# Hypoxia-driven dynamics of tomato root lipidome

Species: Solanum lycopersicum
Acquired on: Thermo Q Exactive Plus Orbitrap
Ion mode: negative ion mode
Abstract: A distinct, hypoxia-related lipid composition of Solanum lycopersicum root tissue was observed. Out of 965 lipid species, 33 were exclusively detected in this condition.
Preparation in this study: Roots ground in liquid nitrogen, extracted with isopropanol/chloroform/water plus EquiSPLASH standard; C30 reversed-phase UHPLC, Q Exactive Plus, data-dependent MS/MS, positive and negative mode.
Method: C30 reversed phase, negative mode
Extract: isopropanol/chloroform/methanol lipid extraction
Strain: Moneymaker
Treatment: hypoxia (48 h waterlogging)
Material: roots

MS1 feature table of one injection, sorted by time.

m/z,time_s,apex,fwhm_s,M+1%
333.8559,1565,9.3e4,32,-
211.8501,1565,8.6e4,32,-
335.8559,1565,6.8e4,29,-
135.8935,1565,6.8e4,29,-
165.0398,1565,6.2e4,5,-
180.8585,1565,5.6e4,29,-
208.8481,1567,1.4e5,26,-
214.8509,1567,1.2e5,27,-
194.8774,1567,6.5e4,9,-
113.0228,1569,1.8e5,5,-
209.8492,1570,2.0e5,24,-
210.8483,1570,1.8e5,29,-
206.8501,1570,1.7e5,29,-
146.9223,1570,1.1e5,8,-
299.9190,1570,9.1e4,52,-
929.7363,1571,6.2e4,10,30
146.9223,1573,9.5e4,6,-
927.7297,1574,3.5e5,10,65
901.7136,1574,9.9e4,5,54
695.6348,1575,1.0e5,7,62
119.1064,1575,6.4e4,123,-
113.0229,1576,2.3e5,6,-
286.8652,1576,5.7e4,55,-
915.7295,1579,3.8e5,6,56
146.9223,1579,1.0e5,5,-
112.9446,1580,1.9e5,10,-
239.0594,1581,1.2e5,5,-
313.0785,1581,8.0e4,5,-
113.0227,1582,2.5e5,9,-
112.9804,1582,2.2e5,18,-
210.9158,1582,1.0e5,54,-
150.8884,1582,5.7e4,29,-
213.9101,1584,1.7e5,54,-
290.8656,1584,1.6e5,55,-
336.8555,1584,1.5e5,29,15
317.0057,1584,6.5e4,9,-
294.9502,1585,3.0e5,16,11
112.9462,1585,1.3e5,9,-
292.8677,1585,7.8e4,53,-
243.9529,1585,6.8e4,9,-
